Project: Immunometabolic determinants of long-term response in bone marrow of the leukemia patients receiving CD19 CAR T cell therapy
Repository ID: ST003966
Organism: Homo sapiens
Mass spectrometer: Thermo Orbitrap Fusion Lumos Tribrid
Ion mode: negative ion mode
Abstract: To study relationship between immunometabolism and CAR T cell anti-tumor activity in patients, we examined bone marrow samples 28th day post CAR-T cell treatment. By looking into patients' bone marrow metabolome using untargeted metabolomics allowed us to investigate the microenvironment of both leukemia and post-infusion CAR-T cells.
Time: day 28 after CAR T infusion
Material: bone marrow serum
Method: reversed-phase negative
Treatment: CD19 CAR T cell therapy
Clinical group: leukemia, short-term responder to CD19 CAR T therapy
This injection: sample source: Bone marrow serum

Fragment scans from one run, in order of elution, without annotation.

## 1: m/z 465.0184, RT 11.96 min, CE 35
108.9900: 21 | 112.9849: 18 | 146.9866: 20 | 170.9867: 18 | 178.9924: 18 | 210.9975: 17 | 214.9919: 21 | 216.9883: 21 | 228.9886: 16 | 232.9833: 17 | 234.9981: 26 | 250.9927: 20 | 252.9884: 65 | 255.0042: 21 | 256.9832: 16 | 261.0133: 23 | 266.9854: 20 | 272.9944: 70 | 276.9892: 16 | 280.9828: 71 | 281.0194: 21 | 290.9850: 19 | 293.0012: 19 | 300.9895: 100 | 320.9955: 70 | 340.9813: 15 | 341.0026: 29 | 361.0083: 20

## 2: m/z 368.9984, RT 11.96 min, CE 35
68.9953: 23 | 92.9951: 23 | 96.9595: 65 | 112.9849: 21 | 116.9952: 23 | 128.9955: 19 | 146.9869: 19 | 154.9919: 30 | 166.9922: 20 | 170.9867: 27 | 178.9917: 63 | 185.0012: 16 | 192.9891: 19 | 194.9867: 19 | 198.9979: 20 | 204.9890: 14 | 205.0072: 37 | 214.9928: 17 | 216.9883: 100 | 225.0136: 19 | 236.9948: 18 | 240.9890: 18 | 244.9832: 94 | 264.9893: 80 | 268.9836: 21 | 284.9957: 18 | 288.9894: 19 | 328.9818: 17

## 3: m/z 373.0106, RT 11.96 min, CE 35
68.9953: 13 | 92.9952: 19 | 108.9901: 10 | 112.9849: 17 | 116.9952: 12 | 128.9960: 7 | 130.9918: 8 | 146.9869: 9 | 154.9919: 20 | 170.9873: 8 | 178.9920: 15 | 180.9887: 11 | 192.9883: 18 | 198.9979: 12 | 204.9886: 10 | 216.9884: 23 | 228.9883: 100 | 242.9849: 9 | 244.9836: 7 | 248.9946: 71 | 264.9883: 18 | 266.9847: 25 | 269.0008: 32 | 284.9944: 8 | 292.9833: 9 | 312.9900: 7 | 332.9961: 8 | 352.9816: 8

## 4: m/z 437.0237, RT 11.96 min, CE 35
68.9954: 8 | 92.9952: 14 | 108.9902: 13 | 112.9849: 11 | 116.9953: 11 | 154.9919: 20 | 166.9919: 9 | 170.9868: 11 | 192.9886: 13 | 204.9884: 18 | 216.9886: 31 | 222.9982: 10 | 228.9889: 10 | 236.9957: 9 | 240.9890: 13 | 252.9885: 63 | 264.9894: 10 | 266.9850: 56 | 268.9835: 9 | 270.9989: 8 | 272.9945: 100 | 286.9914: 13 | 288.9890: 9 | 290.9853: 10 | 293.0010: 51 | 313.0074: 28 | 332.9765: 11 | 333.0135: 7

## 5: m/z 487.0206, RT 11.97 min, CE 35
68.9954: 5 | 92.9955: 5 | 94.9945: 6 | 112.9850: 9 | 146.9869: 6 | 170.9866: 7 | 178.9924: 5 | 182.9869: 5 | 192.9886: 5 | 204.9884: 5 | 216.9885: 7 | 219.0048: 5 | 228.9892: 5 | 236.9946: 5 | 252.9887: 9 | 254.9862: 5 | 266.9854: 11 | 272.9945: 12 | 274.9928: 6 | 293.0011: 6 | 298.9928: 6 | 300.9901: 5 | 302.9854: 100 | 313.0079: 5 | 316.9830: 7 | 322.9915: 82 | 342.9977: 39 | 363.0038: 19

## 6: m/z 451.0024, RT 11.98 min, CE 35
68.9953: 19 | 92.9951: 22 | 112.9850: 21 | 116.9951: 18 | 128.9963: 16 | 154.9917: 21 | 166.9921: 19 | 170.9868: 20 | 186.9981: 27 | 204.9888: 20 | 216.9885: 18 | 220.9832: 16 | 228.9886: 20 | 232.9836: 15 | 240.9885: 100 | 246.9978: 46 | 248.9942: 15 | 256.9833: 29 | 260.9946: 35 | 266.9856: 17 | 267.0040: 58 | 278.9850: 82 | 281.0004: 18 | 287.0101: 41 | 298.9912: 16 | 306.9801: 98 | 326.9863: 43 | 346.9924: 27

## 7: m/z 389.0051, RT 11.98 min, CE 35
68.9953: 47 | 92.9952: 90 | 108.9900: 42 | 112.9849: 47 | 116.9951: 53 | 120.9901: 81 | 128.9959: 57 | 132.9899: 41 | 140.9959: 43 | 142.9919: 57 | 146.9868: 56 | 152.9961: 80 | 154.9919: 53 | 161.0024: 69 | 166.9920: 57 | 170.9868: 83 | 173.0021: 72 | 178.9921: 84 | 190.9927: 34 | 194.9865: 49 | 204.9889: 33 | 214.9924: 54 | 216.9884: 100 | 244.9834: 60 | 254.9852: 33 | 264.9893: 71 | 304.9824: 35 | 328.9823: 42

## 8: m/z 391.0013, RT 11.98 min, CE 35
68.9953: 7 | 92.9953: 8 | 94.9946: 5 | 108.9903: 5 | 112.9852: 6 | 116.9953: 9 | 128.9963: 5 | 146.9870: 6 | 170.9867: 6 | 178.9927: 6 | 180.9890: 8 | 190.9920: 6 | 192.9893: 4 | 198.9999: 4 | 214.9933: 5 | 216.9889: 28 | 218.9869: 7 | 238.9932: 8 | 242.9872: 4 | 244.9838: 6 | 264.9895: 6 | 266.9856: 100 | 286.9920: 34 | 290.9870: 6 | 302.9861: 7 | 306.9990: 8 | 310.9937: 6 | 330.9803: 7

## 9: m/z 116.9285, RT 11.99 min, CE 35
73.0290: 4 | 99.9252: 100 | 100.9253: 6 | 116.9279: 62

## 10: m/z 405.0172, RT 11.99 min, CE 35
68.9953: 13 | 92.9952: 25 | 108.9900: 16 | 112.9850: 13 | 116.9951: 13 | 128.9960: 10 | 130.9920: 9 | 132.9901: 8 | 142.9920: 12 | 152.9962: 9 | 154.9918: 18 | 166.9914: 9 | 170.9868: 12 | 192.9884: 15 | 204.9883: 26 | 212.9966: 9 | 216.9888: 12 | 228.9886: 18 | 231.0039: 13 | 233.0020: 11 | 240.9884: 93 | 254.9850: 54 | 260.9943: 100 | 278.9850: 19 | 280.9842: 11 | 281.0005: 69 | 301.0074: 17 | 324.9903: 11

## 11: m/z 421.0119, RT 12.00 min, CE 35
68.9953: 29 | 92.9952: 63 | 94.9944: 28 | 112.9849: 31 | 128.9960: 50 | 130.9919: 26 | 132.9900: 30 | 146.9867: 57 | 152.9961: 42 | 154.9919: 40 | 170.9866: 31 | 173.0021: 43 | 178.9921: 45 | 186.9981: 38 | 190.9921: 35 | 192.9885: 31 | 204.9890: 30 | 205.0080: 26 | 210.9982: 34 | 216.9885: 40 | 228.9885: 89 | 248.9949: 51 | 256.9833: 100 | 266.9847: 56 | 276.9892: 70 | 296.9957: 35 | 316.9821: 41 | 340.9821: 34

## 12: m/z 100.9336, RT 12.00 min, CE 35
57.0341: 2 | 83.9303: 67 | 100.9330: 100

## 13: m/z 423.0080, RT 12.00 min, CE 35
68.9954: 4 | 92.9952: 9 | 100.9331: 5 | 108.9902: 5 | 112.9850: 7 | 116.9953: 8 | 128.9963: 5 | 146.9870: 4 | 154.9920: 5 | 170.9870: 6 | 178.9926: 5 | 192.9890: 7 | 204.9892: 5 | 216.9894: 4 | 226.9932: 5 | 228.9887: 11 | 230.9871: 4 | 248.9950: 13 | 250.9930: 7 | 255.0056: 5 | 256.9840: 5 | 266.9860: 5 | 276.9895: 4 | 278.9854: 100 | 298.9919: 59 | 302.9862: 4 | 314.9864: 6 | 318.9983: 19

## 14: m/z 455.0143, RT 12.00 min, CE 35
68.9954: 4 | 92.9952: 7 | 100.9332: 4 | 108.9901: 5 | 112.9850: 10 | 116.9280: 4 | 128.9961: 5 | 130.9922: 4 | 146.9871: 6 | 170.9870: 7 | 178.9931: 5 | 204.9888: 8 | 216.9893: 7 | 238.9925: 4 | 240.9889: 13 | 242.9871: 5 | 246.9984: 6 | 260.9948: 6 | 262.9925: 4 | 266.9870: 5 | 278.9857: 5 | 281.0013: 6 | 290.9858: 100 | 304.9824: 4 | 310.9922: 45 | 326.9868: 6 | 330.9984: 31 | 351.0051: 8

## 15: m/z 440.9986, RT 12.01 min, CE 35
68.9954: 11 | 92.9952: 16 | 100.9331: 18 | 108.9901: 9 | 112.9850: 12 | 116.9952: 23 | 128.9963: 10 | 146.9866: 13 | 180.9889: 10 | 182.9867: 9 | 192.9892: 10 | 204.9891: 11 | 216.9893: 9 | 228.9888: 9 | 240.9889: 8 | 257.0019: 11 | 266.9850: 83 | 268.9833: 15 | 272.9947: 15 | 288.9894: 8 | 292.9827: 9 | 296.9958: 8 | 312.9892: 9 | 314.9857: 11 | 316.9820: 100 | 336.9883: 33 | 340.9820: 9 | 356.9949: 14

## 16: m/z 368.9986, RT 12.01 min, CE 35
68.9953: 16 | 92.9952: 32 | 94.9945: 14 | 96.9595: 43 | 108.9901: 14 | 112.9850: 19 | 116.9952: 26 | 128.9955: 16 | 152.9958: 13 | 154.9919: 28 | 166.9920: 20 | 170.9866: 26 | 178.9918: 75 | 192.9889: 13 | 194.9864: 14 | 198.9981: 21 | 204.9888: 15 | 205.0074: 31 | 214.9927: 19 | 216.9883: 92 | 225.0136: 19 | 240.9886: 27 | 244.9832: 97 | 264.9892: 100 | 268.9829: 13 | 284.9953: 16 | 288.9896: 13 | 328.9817: 22

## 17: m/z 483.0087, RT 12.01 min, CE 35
68.9953: 12 | 92.9952: 15 | 108.9901: 12 | 112.9850: 12 | 146.9869: 12 | 202.9926: 14 | 210.9978: 14 | 216.9885: 16 | 222.9981: 18 | 228.9888: 23 | 240.9886: 21 | 248.9951: 14 | 252.9885: 45 | 258.9978: 27 | 266.9854: 19 | 268.9831: 19 | 272.9945: 35 | 279.0039: 49 | 288.9893: 16 | 290.9850: 100 | 299.0104: 38 | 310.9914: 18 | 318.9800: 79 | 319.0165: 27 | 338.9860: 52 | 339.0225: 17 | 358.9924: 39 | 378.9982: 17

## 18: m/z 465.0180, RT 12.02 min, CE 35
92.9953: 18 | 108.9900: 19 | 112.9850: 23 | 146.9867: 20 | 166.9921: 15 | 170.9868: 16 | 178.9924: 14 | 182.9864: 15 | 214.9922: 22 | 216.9884: 23 | 228.9887: 25 | 234.9982: 19 | 244.9836: 17 | 250.9926: 21 | 252.9884: 83 | 255.0042: 19 | 256.9834: 16 | 261.0132: 19 | 266.9855: 19 | 268.9835: 19 | 272.9944: 59 | 280.9829: 71 | 281.0202: 17 | 290.9846: 18 | 300.9895: 100 | 320.9955: 71 | 340.9814: 17 | 341.0023: 31

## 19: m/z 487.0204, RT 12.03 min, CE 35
68.9954: 6 | 92.9953: 6 | 108.9900: 8 | 112.9849: 12 | 170.9869: 6 | 178.9924: 6 | 192.9890: 5 | 198.9981: 6 | 204.9886: 6 | 216.9891: 9 | 228.9892: 9 | 248.9957: 6 | 252.9886: 9 | 254.9867: 6 | 264.9902: 5 | 266.9854: 13 | 272.9945: 16 | 274.9928: 8 | 279.0048: 6 | 290.9860: 6 | 293.0012: 8 | 298.9931: 7 | 300.9896: 6 | 302.9856: 100 | 316.9829: 6 | 322.9919: 89 | 342.9979: 47 | 363.0044: 17

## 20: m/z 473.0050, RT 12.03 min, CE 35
92.9952: 16 | 94.9942: 11 | 108.9903: 10 | 112.9851: 18 | 128.9962: 11 | 130.9922: 11 | 146.9870: 11 | 154.9915: 10 | 170.9869: 14 | 192.9891: 10 | 204.9890: 16 | 205.1588: 45 | 216.9887: 12 | 224.9962: 10 | 240.9892: 11 | 242.9873: 12 | 252.9893: 15 | 264.9890: 13 | 265.0085: 11 | 272.9952: 11 | 278.9851: 28 | 284.9954: 14 | 289.0087: 10 | 298.9925: 10 | 324.9899: 11 | 328.9823: 100 | 348.9887: 44 | 368.9948: 14

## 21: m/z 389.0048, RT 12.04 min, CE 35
68.9953: 49 | 92.9952: 88 | 108.9901: 37 | 112.9851: 42 | 120.9900: 76 | 128.9959: 53 | 130.9922: 30 | 132.9900: 28 | 140.9960: 53 | 142.9919: 50 | 146.9867: 44 | 152.9961: 85 | 154.9919: 50 | 161.0022: 42 | 166.9921: 29 | 170.9865: 59 | 173.0021: 62 | 178.9919: 56 | 190.9927: 33 | 194.9866: 59 | 198.9984: 36 | 214.9926: 57 | 216.9882: 100 | 234.9990: 35 | 236.9951: 33 | 244.9834: 77 | 264.9890: 61 | 328.9822: 42

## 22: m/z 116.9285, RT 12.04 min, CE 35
73.0290: 4 | 99.9252: 100 | 100.9253: 7 | 116.9279: 58

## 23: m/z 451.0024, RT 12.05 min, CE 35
92.9951: 33 | 94.9944: 20 | 108.9901: 19 | 112.9850: 18 | 116.9952: 17 | 146.9868: 20 | 154.9916: 22 | 170.9869: 17 | 178.9920: 17 | 182.9865: 18 | 186.9977: 20 | 204.9886: 30 | 210.9978: 22 | 216.9883: 17 | 228.9886: 23 | 240.9884: 100 | 246.9979: 55 | 256.9837: 21 | 260.9945: 36 | 267.0036: 68 | 278.9847: 90 | 281.0003: 18 | 287.0099: 49 | 298.9916: 18 | 306.9799: 100 | 307.0168: 28 | 326.9863: 49 | 346.9922: 30

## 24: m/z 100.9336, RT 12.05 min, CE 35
83.9303: 64 | 100.9330: 100

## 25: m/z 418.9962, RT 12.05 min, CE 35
68.9953: 21 | 92.9951: 30 | 94.9944: 15 | 108.9900: 24 | 112.9850: 29 | 116.9951: 20 | 146.9868: 17 | 152.9962: 18 | 154.9919: 41 | 170.9868: 24 | 178.9916: 25 | 186.9981: 18 | 192.9886: 17 | 204.9886: 24 | 216.9885: 34 | 228.9883: 100 | 234.9978: 42 | 244.9830: 29 | 248.9947: 29 | 252.9888: 17 | 255.0040: 55 | 266.9849: 81 | 275.0100: 38 | 290.9857: 19 | 294.9802: 64 | 295.0167: 17 | 314.9866: 36 | 338.9846: 15

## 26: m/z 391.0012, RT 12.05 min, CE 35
68.9954: 7 | 92.9952: 11 | 94.9945: 5 | 100.9332: 6 | 108.9903: 7 | 112.9851: 6 | 116.9952: 14 | 128.9962: 8 | 146.9870: 9 | 154.9923: 7 | 166.9922: 6 | 178.9926: 8 | 180.9897: 10 | 192.9892: 7 | 216.9888: 37 | 218.9872: 5 | 234.9987: 6 | 238.9932: 8 | 240.9891: 6 | 244.9833: 7 | 246.9818: 5 | 262.9931: 7 | 266.9857: 100 | 286.9920: 38 | 290.9857: 9 | 302.9859: 8 | 306.9985: 11 | 330.9807: 8

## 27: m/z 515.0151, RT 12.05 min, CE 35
68.9952: 21 | 94.9944: 23 | 112.9850: 19 | 128.9964: 17 | 146.9867: 24 | 170.9869: 25 | 214.9931: 18 | 216.9884: 19 | 228.9886: 19 | 240.9883: 17 | 255.0041: 17 | 264.9883: 57 | 266.9852: 19 | 270.9977: 42 | 284.9943: 45 | 291.0042: 53 | 300.9897: 27 | 302.9853: 100 | 305.0011: 29 | 311.0103: 57 | 322.9913: 43 | 330.9800: 82 | 331.0164: 35 | 342.9995: 17 | 350.9859: 69 | 351.0236: 21 | 370.9917: 41 | 390.9983: 19

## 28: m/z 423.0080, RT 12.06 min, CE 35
68.9954: 5 | 92.9953: 11 | 108.9903: 4 | 112.9851: 5 | 116.9954: 8 | 128.9964: 4 | 130.9920: 5 | 146.9871: 5 | 154.9921: 7 | 170.9870: 4 | 182.9874: 4 | 192.9896: 5 | 204.9891: 6 | 226.9926: 5 | 228.9889: 13 | 234.9998: 4 | 248.9953: 14 | 250.9926: 5 | 252.9912: 5 | 254.9868: 5 | 255.0053: 5 | 278.9855: 100 | 294.9802: 4 | 298.9921: 59 | 314.9857: 7 | 318.9985: 19 | 339.0059: 4 | 342.9810: 5

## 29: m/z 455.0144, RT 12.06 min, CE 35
68.9953: 5 | 92.9952: 6 | 108.9902: 5 | 112.9850: 9 | 128.9963: 5 | 146.9871: 6 | 170.9870: 6 | 182.9869: 4 | 192.9893: 4 | 207.0053: 5 | 216.9890: 6 | 240.9889: 13 | 242.9863: 4 | 246.9984: 4 | 254.9864: 5 | 260.9952: 6 | 262.9941: 4 | 266.9858: 7 | 278.9868: 5 | 281.0015: 5 | 290.9857: 100 | 304.9831: 4 | 310.9921: 51 | 326.9865: 6 | 328.9822: 5 | 330.9984: 28 | 351.0056: 6 | 354.9810: 6

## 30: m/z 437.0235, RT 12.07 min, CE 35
68.9953: 18 | 92.9951: 15 | 108.9901: 12 | 112.9848: 14 | 116.9951: 13 | 128.9960: 15 | 146.9869: 14 | 154.9919: 17 | 166.9918: 12 | 170.9868: 9 | 180.9899: 9 | 186.9979: 10 | 192.9884: 17 | 204.9883: 23 | 216.9883: 45 | 222.9979: 11 | 224.9953: 12 | 228.9887: 12 | 240.9886: 11 | 252.9883: 55 | 266.9849: 78 | 272.9943: 100 | 286.9915: 11 | 290.9851: 19 | 293.0008: 55 | 304.9828: 10 | 313.0069: 31 | 332.9763: 16

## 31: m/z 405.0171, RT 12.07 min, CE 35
68.9953: 13 | 92.9952: 29 | 94.9946: 9 | 108.9900: 11 | 112.9849: 12 | 116.9951: 15 | 128.9962: 9 | 130.9921: 9 | 142.9919: 10 | 146.9867: 16 | 154.9918: 17 | 166.9924: 10 | 180.9890: 10 | 190.9918: 9 | 192.9886: 20 | 204.9884: 22 | 216.9891: 9 | 228.9888: 11 | 240.9885: 100 | 254.9852: 53 | 258.9984: 9 | 260.9944: 95 | 276.9892: 11 | 278.9849: 21 | 281.0007: 62 | 301.0075: 19 | 304.9831: 9 | 324.9897: 16

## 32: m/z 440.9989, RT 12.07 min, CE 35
68.9954: 8 | 92.9951: 11 | 100.9333: 8 | 116.9951: 24 | 146.9870: 7 | 154.9916: 7 | 170.9865: 10 | 182.9867: 6 | 192.9890: 10 | 200.9966: 8 | 204.9884: 9 | 209.0015: 8 | 216.9889: 12 | 228.9892: 10 | 233.0021: 7 | 240.9886: 8 | 244.9820: 7 | 248.9954: 7 | 257.0018: 7 | 266.9850: 77 | 268.9832: 10 | 272.9966: 9 | 277.0081: 7 | 294.9800: 9 | 296.9782: 7 | 316.9819: 100 | 336.9882: 25 | 356.9945: 11

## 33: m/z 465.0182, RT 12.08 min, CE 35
68.9952: 15 | 92.9952: 18 | 94.9945: 15 | 108.9901: 16 | 112.9850: 19 | 170.9869: 17 | 178.9917: 24 | 198.9980: 17 | 204.9887: 18 | 214.9923: 20 | 216.9888: 22 | 228.9888: 25 | 234.9980: 26 | 244.9831: 17 | 252.9883: 65 | 255.0040: 25 | 256.9839: 18 | 261.0133: 18 | 266.9855: 16 | 272.9945: 74 | 276.9892: 15 | 280.9829: 69 | 281.0197: 18 | 290.9853: 23 | 293.0013: 19 | 300.9896: 100 | 320.9957: 63 | 341.0017: 37

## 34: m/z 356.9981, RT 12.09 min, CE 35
68.9953: 32 | 92.9952: 86 | 94.9944: 27 | 104.9951: 15 | 108.9900: 26 | 112.9850: 30 | 116.9951: 80 | 120.9900: 100 | 128.9961: 25 | 130.9919: 24 | 140.9957: 20 | 142.9919: 20 | 146.9867: 18 | 154.9918: 27 | 158.9867: 24 | 161.0022: 37 | 166.9918: 17 | 170.9866: 28 | 178.9927: 30 | 182.9865: 53 | 202.9926: 25 | 204.9885: 53 | 222.9988: 17 | 224.9952: 13 | 232.9834: 32 | 252.9893: 14 | 266.9849: 27 | 316.9822: 23

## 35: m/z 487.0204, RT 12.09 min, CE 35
92.9953: 7 | 94.9946: 6 | 108.9903: 6 | 112.9850: 11 | 128.9957: 5 | 198.9985: 6 | 204.9888: 6 | 216.9893: 9 | 219.0045: 6 | 228.9891: 6 | 252.9891: 12 | 254.9858: 5 | 266.9857: 14 | 272.9953: 15 | 279.0052: 6 | 290.9858: 9 | 293.0021: 6 | 298.9933: 6 | 300.9897: 6 | 302.9857: 100 | 316.9821: 7 | 322.9919: 90 | 323.9961: 6 | 338.9860: 5 | 342.9980: 43 | 363.0038: 18 | 383.0099: 6 | 386.9862: 6

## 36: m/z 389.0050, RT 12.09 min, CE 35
68.9953: 43 | 92.9952: 71 | 94.9943: 28 | 108.9900: 33 | 112.9850: 43 | 116.9952: 28 | 120.9900: 61 | 128.9958: 52 | 132.9900: 49 | 140.9960: 40 | 142.9918: 36 | 146.9868: 50 | 152.9962: 81 | 154.9918: 53 | 161.0022: 47 | 166.9919: 38 | 170.9867: 82 | 173.0022: 66 | 178.9921: 79 | 180.9888: 37 | 194.9866: 59 | 198.9982: 27 | 204.9887: 30 | 214.9926: 52 | 216.9884: 100 | 244.9832: 77 | 264.9891: 56 | 328.9823: 45

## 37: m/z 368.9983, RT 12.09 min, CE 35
68.9953: 23 | 92.9952: 36 | 94.9944: 15 | 96.9595: 25 | 108.9900: 24 | 112.9849: 21 | 116.9951: 19 | 128.9954: 18 | 142.9920: 15 | 154.9919: 21 | 166.9917: 21 | 170.9866: 23 | 178.9916: 75 | 185.0011: 23 | 192.9884: 16 | 194.9864: 24 | 198.9980: 16 | 205.0073: 34 | 214.9926: 23 | 216.9882: 100 | 236.9947: 19 | 240.9884: 25 | 244.9832: 93 | 264.9891: 96 | 268.9829: 15 | 284.9956: 28 | 288.9894: 16 | 328.9825: 28

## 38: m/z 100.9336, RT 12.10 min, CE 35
57.0341: 2 | 83.9303: 81 | 100.9330: 100

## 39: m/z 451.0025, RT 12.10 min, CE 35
68.9953: 16 | 92.9952: 30 | 112.9849: 20 | 116.9952: 18 | 154.9919: 19 | 170.9868: 22 | 178.9922: 17 | 186.9979: 19 | 204.9888: 23 | 216.9886: 27 | 228.9887: 24 | 240.9884: 90 | 246.9977: 43 | 248.9944: 16 | 256.9832: 18 | 260.9948: 33 | 266.9857: 20 | 267.0040: 44 | 276.9885: 17 | 278.9848: 82 | 281.0003: 20 | 282.9803: 17 | 287.0102: 39 | 298.9915: 22 | 306.9801: 100 | 307.0167: 29 | 326.9863: 56 | 346.9919: 20

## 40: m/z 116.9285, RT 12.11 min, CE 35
73.0290: 4 | 99.9252: 100 | 100.9253: 8 | 116.9278: 64

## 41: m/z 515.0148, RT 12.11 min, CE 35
92.9955: 18 | 94.9945: 21 | 108.9901: 19 | 112.9850: 31 | 146.9867: 22 | 170.9868: 22 | 210.9981: 17 | 214.9929: 20 | 228.9887: 26 | 234.9983: 19 | 240.9892: 21 | 252.9890: 21 | 264.9882: 37 | 266.9863: 23 | 270.9981: 25 | 284.9944: 33 | 291.0040: 59 | 300.9885: 19 | 302.9850: 100 | 305.0007: 33 | 311.0106: 46 | 322.9916: 36 | 330.9797: 83 | 331.0166: 29 | 350.9861: 77 | 351.0226: 20 | 370.9921: 43 | 390.9982: 22

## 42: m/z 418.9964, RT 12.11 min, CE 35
92.9953: 32 | 94.9943: 17 | 108.9900: 25 | 112.9850: 25 | 116.9951: 19 | 128.9961: 16 | 146.9865: 24 | 154.9920: 33 | 170.9870: 22 | 178.9918: 24 | 186.9980: 19 | 192.9886: 23 | 204.9888: 19 | 214.9916: 19 | 216.9884: 24 | 228.9883: 100 | 234.9980: 41 | 244.9833: 24 | 248.9943: 34 | 252.9887: 20 | 255.0039: 49 | 266.9850: 76 | 275.0102: 31 | 290.9853: 19 | 294.9799: 62 | 314.9864: 36 | 318.9797: 18 | 338.9858: 18

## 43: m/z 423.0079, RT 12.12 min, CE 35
68.9953: 9 | 92.9953: 13 | 94.9945: 5 | 108.9903: 6 | 112.9849: 8 | 116.9954: 7 | 128.9961: 6 | 130.9921: 4 | 146.9874: 5 | 154.9921: 7 | 202.9933: 5 | 204.9890: 6 | 206.9874: 5 | 216.9893: 5 | 228.9886: 9 | 232.9833: 5 | 234.9993: 4 | 248.9951: 12 | 250.9937: 6 | 256.9838: 5 | 266.9861: 7 | 274.9926: 5 | 276.9895: 4 | 278.9855: 100 | 298.9919: 65 | 302.9866: 5 | 314.9850: 5 | 318.9985: 18

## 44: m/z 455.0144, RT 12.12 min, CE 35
68.9954: 6 | 92.9952: 7 | 94.9945: 6 | 112.9849: 6 | 128.9960: 5 | 130.9923: 4 | 146.9870: 7 | 154.9919: 4 | 170.9869: 6 | 186.9985: 5 | 192.9887: 4 | 204.9887: 7 | 216.9890: 6 | 238.9927: 5 | 240.9889: 12 | 242.9857: 5 | 254.9862: 5 | 260.9950: 7 | 262.9928: 8 | 281.0007: 4 | 288.9901: 6 | 290.9857: 100 | 304.9819: 4 | 310.9920: 45 | 326.9866: 6 | 328.9828: 5 | 330.9983: 28 | 351.0039: 9

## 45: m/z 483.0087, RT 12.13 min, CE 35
92.9952: 16 | 94.9944: 15 | 112.9849: 21 | 154.9917: 15 | 170.9866: 14 | 178.9920: 16 | 202.9924: 16 | 210.9977: 14 | 216.9885: 24 | 222.9982: 14 | 228.9884: 18 | 231.0043: 13 | 240.9884: 17 | 244.9837: 16 | 252.9885: 42 | 258.9978: 19 | 266.9856: 15 | 268.9831: 29 | 272.9946: 56 | 279.0038: 60 | 290.9852: 100 | 299.0102: 35 | 310.9916: 19 | 318.9798: 98 | 319.0162: 26 | 338.9860: 63 | 339.0230: 17 | 358.9922: 42

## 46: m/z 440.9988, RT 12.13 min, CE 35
68.9954: 9 | 92.9952: 14 | 100.9332: 10 | 108.9902: 9 | 112.9850: 14 | 116.9950: 28 | 128.9960: 9 | 152.9960: 8 | 170.9867: 9 | 182.9870: 8 | 186.9988: 8 | 192.9895: 9 | 204.9888: 8 | 212.9966: 8 | 216.9883: 11 | 228.9888: 13 | 240.9886: 11 | 248.9954: 8 | 252.9885: 10 | 264.9897: 8 | 266.9849: 88 | 268.9835: 9 | 272.9948: 10 | 292.9824: 10 | 294.9804: 8 | 314.9852: 12 | 316.9818: 100 | 336.9881: 27

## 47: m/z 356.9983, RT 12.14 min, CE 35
68.9953: 18 | 92.9952: 49 | 94.9945: 14 | 108.9901: 18 | 112.9849: 17 | 116.9951: 50 | 120.9900: 100 | 128.9961: 18 | 130.9919: 19 | 132.9900: 10 | 140.9960: 18 | 142.9919: 12 | 146.9868: 11 | 154.9920: 21 | 158.9867: 12 | 161.0022: 30 | 170.9868: 12 | 178.9926: 14 | 182.9866: 22 | 202.9927: 22 | 204.9884: 44 | 222.9984: 10 | 224.9949: 12 | 228.9887: 9 | 232.9834: 23 | 266.9848: 19 | 268.9828: 9 | 316.9822: 20

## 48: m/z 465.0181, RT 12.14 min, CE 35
112.9849: 20 | 128.9959: 17 | 146.9867: 20 | 170.9868: 21 | 178.9918: 16 | 180.9894: 15 | 182.9866: 20 | 204.9890: 16 | 210.9982: 16 | 214.9919: 23 | 216.9885: 20 | 228.9887: 24 | 234.9980: 21 | 250.9926: 17 | 252.9884: 70 | 255.0043: 22 | 256.9836: 18 | 261.0134: 22 | 266.9852: 27 | 270.9990: 15 | 272.9945: 65 | 280.9828: 64 | 290.9857: 17 | 293.0013: 17 | 300.9896: 100 | 320.9957: 59 | 341.0020: 36 | 361.0079: 17

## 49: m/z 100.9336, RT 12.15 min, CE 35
83.9304: 62 | 100.9330: 100

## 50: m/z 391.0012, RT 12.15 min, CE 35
68.9953: 9 | 92.9952: 15 | 108.9901: 8 | 112.9850: 11 | 116.9951: 14 | 128.9962: 7 | 146.9869: 10 | 152.9965: 6 | 154.9919: 7 | 162.9987: 10 | 170.9872: 8 | 178.9923: 7 | 180.9894: 7 | 206.9871: 7 | 216.9883: 36 | 218.9862: 9 | 234.9979: 7 | 238.9928: 7 | 242.9857: 9 | 243.0046: 8 | 244.9834: 9 | 264.9890: 7 | 266.9850: 100 | 286.9913: 35 | 290.9861: 7 | 302.9848: 10 | 306.9980: 9 | 330.9809: 7

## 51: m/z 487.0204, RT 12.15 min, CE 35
68.9953: 8 | 92.9952: 6 | 112.9850: 11 | 146.9872: 6 | 170.9866: 5 | 204.9891: 7 | 216.9883: 7 | 219.0049: 5 | 220.9838: 5 | 228.9884: 7 | 246.9988: 6 | 248.9957: 5 | 252.9883: 8 | 254.9856: 5 | 266.9846: 12 | 272.9946: 10 | 274.9923: 6 | 278.9857: 5 | 290.9858: 7 | 293.0007: 9 | 300.9892: 5 | 302.9851: 100 | 316.9821: 7 | 322.9912: 90 | 342.9974: 43 | 363.0036: 23 | 366.9791: 5 | 383.0096: 7
